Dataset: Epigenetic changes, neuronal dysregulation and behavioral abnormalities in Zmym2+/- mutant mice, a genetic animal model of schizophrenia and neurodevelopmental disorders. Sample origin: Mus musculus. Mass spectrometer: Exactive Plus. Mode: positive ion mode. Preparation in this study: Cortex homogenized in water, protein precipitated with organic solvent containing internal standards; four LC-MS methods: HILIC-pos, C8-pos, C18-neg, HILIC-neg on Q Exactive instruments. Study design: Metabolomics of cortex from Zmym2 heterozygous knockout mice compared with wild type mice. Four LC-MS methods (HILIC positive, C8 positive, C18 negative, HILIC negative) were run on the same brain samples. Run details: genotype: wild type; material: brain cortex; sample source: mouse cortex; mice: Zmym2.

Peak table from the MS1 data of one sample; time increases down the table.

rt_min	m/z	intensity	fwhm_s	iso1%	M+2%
8.10	719.571	3.0e5	4	39	-
8.10	442.426	8.7e4	12	46	-
8.11	736.492	1.8e5	3	50	-
8.12	457.272	1.9e5	36	31	-
8.13	731.542	3.9e5	10	-	-
8.13	252.046	3.0e5	41	-	-
8.14	726.589	1.3e5	4	49	-
8.14	558.487	6.6e5	3	38	7
8.14	536.505	2.7e5	4	40	-
8.14	518.494	1.1e5	3	37	-
8.14	806.544	1.6e5	4	48	-
8.15	856.514	6.2e5	4	55	19
8.15	878.496	1.0e5	4	47	-
8.15	776.521	8.6e4	4	37	-
8.17	549.414	1.2e5	5	-	-
8.17	776.233	1.5e5	3	-	-
8.17	544.458	1.3e5	6	49	-
8.17	777.234	1.3e5	3	71	37
8.17	924.561	8.2e4	3	57	-
8.18	786.507	8.5e4	3	51	-
8.18	832.514	8.4e4	5	52	-
8.18	638.609	7.9e4	4	57	-
8.18	668.619	1.8e5	4	56	-
8.18	900.561	1.0e5	4	53	-
8.18	828.556	7.1e4	4	56	-
8.18	441.394	1.8e5	6	16	-
8.19	236.059	7.5e4	17	-	-
8.20	531.487	7.7e4	3	-	-
8.20	509.505	3.6e5	4	37	-
8.21	680.547	1.9e5	4	43	-
8.22	718.539	2.4e5	13	42	-
8.23	882.528	4.2e5	4	-	-
8.23	700.573	1.3e5	4	-	-
8.24	722.555	5.1e5	4	44	14
8.24	807.564	9.2e4	6	-	-
8.25	764.565	5.7e5	5	47	-
8.25	742.583	1.9e5	5	46	-
8.25	784.489	1.5e5	6	52	-
8.25	806.472	8.4e4	5	-	-
8.26	479.408	2.1e5	5	32	-
8.26	455.410	1.4e5	5	-	-
8.26	554.514	7.8e4	11	-	-
8.26	236.084	7.4e4	10	-	-
8.27	514.484	9.8e4	14	-	-
8.28	626.216	1.4e5	3	-	-
8.28	576.497	1.3e5	4	-	-
8.28	627.216	9.2e4	3	-	-
8.29	911.514	8.8e4	7	-	-
8.30	826.536	3.9e5	7	52	-
8.30	906.519	1.5e5	3	-	-
8.30	372.746	1.2e5	4	-	-
8.30	714.507	9.3e4	5	-	-
8.31	927.497	1.2e5	3	58	-
8.31	623.504	4.4e5	4	43	-
8.31	729.021	2.6e5	2	-	-
8.31	905.515	2.6e5	3	-	-
8.31	764.594	1.6e5	3	41	-
8.31	849.406	9.3e4	4	79	-
8.31	782.466	8.0e4	7	52	-
8.31	829.472	7.8e4	3	-	-
8.31	790.492	7.5e4	3	-	-
8.32	744.494	5.2e5	3	42	14
8.32	795.928	4.9e5	4	95	-
8.32	840.535	4.1e5	3	41	-
8.32	778.536	3.3e5	11	46	-
8.32	692.919	2.5e5	4	97	-
8.32	792.919	2.1e5	3	86	-
8.32	734.570	2.0e5	3	43	-
8.32	760.489	1.9e5	3	48	-
8.32	764.941	1.7e5	3	117	-
8.32	884.535	1.6e5	5	-	-
8.32	717.530	1.5e5	1	74	-
8.32	274.092	1.3e5	4	-	-
8.32	786.477	1.2e5	2	45	-
8.32	870.524	1.2e5	5	-	-
8.32	803.911	1.1e5	3	47	-
8.32	369.337	9.0e4	58	-	-
8.32	850.458	7.4e4	3	-	-
8.32	292.103	7.4e4	3	-	-
8.32	815.404	7.3e4	3	-	-
8.32	784.937	4.9e5	3	91	-
8.32	806.919	3.1e5	3	87	-
8.32	985.529	2.0e5	3	-	-
8.32	859.504	1.7e5	1	-	-
8.32	846.398	7.3e4	2	93	-
8.33	888.516	1.0e5	6	-	-
8.33	968.540	7.3e4	2	-	-
8.33	775.954	1.1e5	4	-	-
8.33	797.432	1.1e5	3	-	-
8.33	814.902	1.0e5	3	-	-
8.33	786.442	7.9e4	3	-	-
8.33	869.523	7.7e4	3	-	-
8.34	916.524	9.0e4	3	-	-
8.34	765.943	8.0e4	3	-	-
8.34	744.598	5.6e5	4	42	15
8.34	766.580	2.1e5	3	44	-
8.34	880.481	1.3e5	2	-	-
8.34	727.038	1.2e5	2	-	-
8.34	986.532	1.2e5	3	-	-
8.34	816.508	7.1e4	4	-	-
